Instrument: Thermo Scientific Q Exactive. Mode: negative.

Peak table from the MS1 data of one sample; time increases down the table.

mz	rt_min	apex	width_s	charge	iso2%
190.051	2.94	1.4e5	6	-	-
106.923	2.94	1.3e5	6	-	-
571.308	2.94	1.3e5	6	-	-
462.286	2.94	7.2e5	6	-	-
480.310	2.94	7.0e5	5	1	-
301.983	2.94	5.1e5	5	-	-
351.102	2.94	5.0e5	7	1	-
248.979	2.94	4.4e5	5	-	-
465.305	2.94	4.3e5	10	-	-
303.980	2.94	4.2e5	5	-	-
144.970	2.94	4.0e5	5	-	-
528.309	2.94	3.7e5	4	1	-
627.350	2.94	3.6e5	5	-	-
231.077	2.94	3.3e5	8	-	-
464.986	2.94	3.2e5	5	-	-
460.992	2.94	3.0e5	6	-	-
250.976	2.94	2.8e5	5	-	-
246.982	2.94	2.8e5	6	-	-
544.268	2.94	2.5e5	4	1	-
146.028	2.94	2.2e5	10	-	-
409.986	2.94	2.2e5	5	-	-
504.310	2.94	2.1e5	5	-	-
166.018	2.94	2.0e5	11	-	-
526.293	2.94	1.8e5	5	-	-
305.977	2.94	1.8e5	5	-	-
329.483	2.94	1.6e5	4	-	-
517.989	2.94	1.5e5	5	-	-
466.983	2.94	1.5e5	5	-	-
645.304	2.94	1.4e5	5	-	-
571.286	2.94	1.3e5	5	-	-
597.305	2.94	1.2e5	5	-	-
87.973	2.95	7.0e5	5	-	-
197.973	2.95	6.3e5	6	-	-
158.082	2.95	2.6e5	14	-	-
123.949	2.95	2.6e5	5	-	-
229.134	2.95	2.5e5	7	-	-
172.098	2.95	2.3e5	16	-	-
387.079	2.95	2.0e5	7	-	-
407.989	2.95	1.6e5	5	-	-
108.920	2.95	1.5e5	6	-	-
199.970	2.95	1.4e5	6	-	-
355.984	2.95	1.4e5	3	-	-
330.481	2.95	1.2e5	4	-	-
98.025	2.95	5.2e5	123	-	-
632.301	2.95	5.0e5	6	-	-
299.985	2.95	2.6e5	5	-	-
453.282	2.95	2.4e5	5	-	-
178.051	2.95	2.2e5	15	-	-
411.983	2.95	1.4e5	5	-	-
411.158	2.95	1.3e5	5	-	-
462.989	2.96	4.3e5	5	-	-
685.200	2.96	3.8e5	6	1	-
498.264	2.96	3.6e5	6	1	-
308.116	2.96	3.0e5	7	-	-
604.323	2.96	3.0e5	7	-	-
103.040	2.96	2.5e5	27	-	-
463.290	2.96	2.1e5	6	-	-
502.273	2.96	1.7e5	8	-	-
515.992	2.96	1.5e5	6	-	-
99.009	2.98	2.6e5	24	-	-
131.035	2.98	2.3e5	13	-	-
241.073	3.00	1.7e5	12	-	-
335.171	3.01	1.6e5	11	-	-
169.017	3.03	1.6e5	35	-	-
516.105	3.04	2.0e5	8	-	-
224.068	3.05	5.8e5	15	1	-
303.146	3.05	2.9e5	15	1	-
240.099	3.05	1.2e5	12	-	-
515.102	3.05	8.6e5	8	-	-
123.902	3.05	2.5e5	22	-	-
258.055	3.05	1.8e5	19	-	-
118.970	3.06	1.6e5	20	-	-
116.973	3.07	4.7e5	21	-	-
216.051	3.07	1.2e5	13	-	-
132.868	3.09	1.5e5	25	-	-
202.036	3.09	1.4e5	10	-	-
303.013	3.09	1.5e5	20	-	-
164.836	3.10	9.4e5	4	1	-
201.802	3.10	6.0e5	7	-	-
164.839	3.10	4.3e5	13	-	-
201.025	3.10	4.0e5	12	-	-
153.869	3.10	3.9e5	15	-	-
193.815	3.10	2.7e5	8	-	-
220.971	3.10	2.3e5	19	-	-
158.847	3.10	2.2e5	2	-	-
110.926	3.10	1.2e5	13	-	-
97.973	3.10	1.2e5	30	-	-
155.866	3.10	2.3e5	16	-	-
107.036	3.10	1.5e5	22	-	-
172.842	3.10	1.2e5	9	-	-
148.063	3.12	1.8e5	24	-	-
130.889	3.12	4.6e5	10	1	-
209.934	3.12	1.6e5	20	-	-
130.957	3.13	8.5e5	25	-	-
132.954	3.13	3.4e5	23	-	-
159.905	3.14	2.0e5	11	-	-
156.912	3.14	1.6e5	11	-	-
132.886	3.14	1.8e5	10	-	-
166.835	3.14	1.7e5	12	-	-
128.892	3.15	4.3e5	10	-	-
252.941	3.15	1.3e5	20	-	-
182.930	3.15	8.3e5	13	1	51
96.922	3.15	4.2e5	39	-	-
175.001	3.15	3.0e5	21	-	-
331.919	3.15	1.2e5	30	-	-
173.004	3.16	8.0e5	23	-	-
270.798	3.16	1.2e5	22	-	-
157.908	3.16	8.2e5	11	1	-
210.931	3.16	6.0e5	23	-	-
250.981	3.16	2.4e5	27	-	-
330.919	3.17	4.9e5	30	-	-
278.975	3.17	1.3e5	24	-	-
122.025	3.17	1.2e5	59	-	-
115.040	3.17	7.0e5	91	-	-
198.954	3.17	1.5e5	27	-	-
258.921	3.17	1.3e5	31	-	-
276.978	3.19	3.2e5	25	-	-
329.922	3.19	1.2e5	30	-	-
332.916	3.19	2.1e5	31	-	-
99.006	3.20	3.4e5	38	-	-
210.842	3.23	1.3e5	26	-	-
150.887	3.23	2.4e5	34	-	-
152.884	3.25	2.4e5	33	-	-
268.801	3.25	1.7e5	24	-	-
209.949	3.26	2.7e5	16	-	-
82.030	3.26	1.3e5	61	-	-
97.041	3.26	1.2e5	37	-	-
312.908	3.29	2.4e5	35	-	-
128.999	3.29	1.4e5	33	-	-
119.947	3.31	2.9e5	34	-	-
108.996	3.31	2.5e5	34	-	-
110.899	3.32	1.2e5	60	-	-
146.966	3.33	2.1e5	10	-	-
148.062	3.33	1.5e5	2	-	-
172.958	3.34	1.5e5	38	-	-
95.025	3.34	7.7e5	26	1	-
74.962	3.34	1.9e5	39	-	-
194.906	3.36	1.3e5	31	-	-
341.033	3.36	2.5e5	7	-	-
148.062	3.36	1.3e5	7	-	-
305.056	3.37	2.9e5	7	1	-
303.146	3.37	1.6e5	7	-	-
96.977	3.39	1.5e5	35	-	-
132.900	3.40	2.0e5	46	-	-
91.030	3.40	1.2e5	30	-	-
114.896	3.41	1.2e5	31	-	-
252.884	3.43	1.4e5	30	-	-
254.882	3.43	1.4e5	30	-	-
244.137	3.44	1.5e5	8	-	-
158.126	3.47	1.2e5	3	-	-
148.062	3.50	1.2e5	37	-	-
136.877	3.50	3.8e5	24	-	-
182.825	3.50	1.2e5	16	-	-
140.919	3.53	6.7e5	18	-	-
140.872	3.53	1.3e5	23	-	-
138.875	3.54	4.2e5	23	-	-
76.970	3.55	2.8e5	34	-	-
142.917	3.56	7.2e5	18	-	-
95.980	3.59	2.1e5	41	-	-
155.108	3.63	3.0e5	8	-	-
270.928	3.65	3.4e5	13	-	-
166.015	3.66	1.5e5	44	-	-
100.946	3.66	1.2e5	32	-	-
119.976	3.67	4.4e5	40	-	-
268.930	3.67	3.2e5	13	-	-
135.971	3.67	8.5e5	42	-	-
159.030	3.67	7.8e5	19	1	-
175.124	3.67	1.8e5	37	-	-
98.949	3.68	3.4e5	40	-	-
158.126	3.68	2.7e5	15	-	-
153.092	3.69	1.2e5	7	-	-
122.976	3.69	1.3e5	15	-	-
208.986	3.71	3.0e5	16	-	-
264.008	3.71	1.6e5	12	-	-
153.982	3.71	1.6e5	38	-	-
226.978	3.71	1.5e5	12	-	-
224.981	3.72	4.2e5	11	-	-
281.248	3.72	1.6e5	36	1	-
83.025	3.72	7.4e5	41	-	-
284.267	3.72	1.6e5	36	-	-
160.040	3.72	1.6e5	28	-	-
91.030	3.72	1.2e5	2	-	-
130.066	3.73	3.5e5	33	-	-
296.111	3.73	3.2e5	24	-	-
288.619	3.73	2.8e5	18	-	-
155.061	3.73	1.6e5	26	-	-
205.160	3.73	1.4e5	38	-	-
293.176	3.73	1.3e5	42	-	-
192.082	3.73	2.1e5	19	-	-
185.075	3.73	1.7e5	19	-	-
287.612	3.73	1.6e5	25	-	-
186.103	3.73	1.5e5	39	-	-
81.046	3.74	3.8e5	47	-	-
192.078	3.74	1.7e5	35	-	-
107.050	3.74	1.6e5	14	-	-
283.264	3.75	7.1e5	38	-	-
179.035	3.75	5.9e5	13	1	-
369.068	3.75	2.9e5	7	1	35
365.117	3.75	1.8e5	7	1	-
218.082	3.75	1.5e5	30	-	-
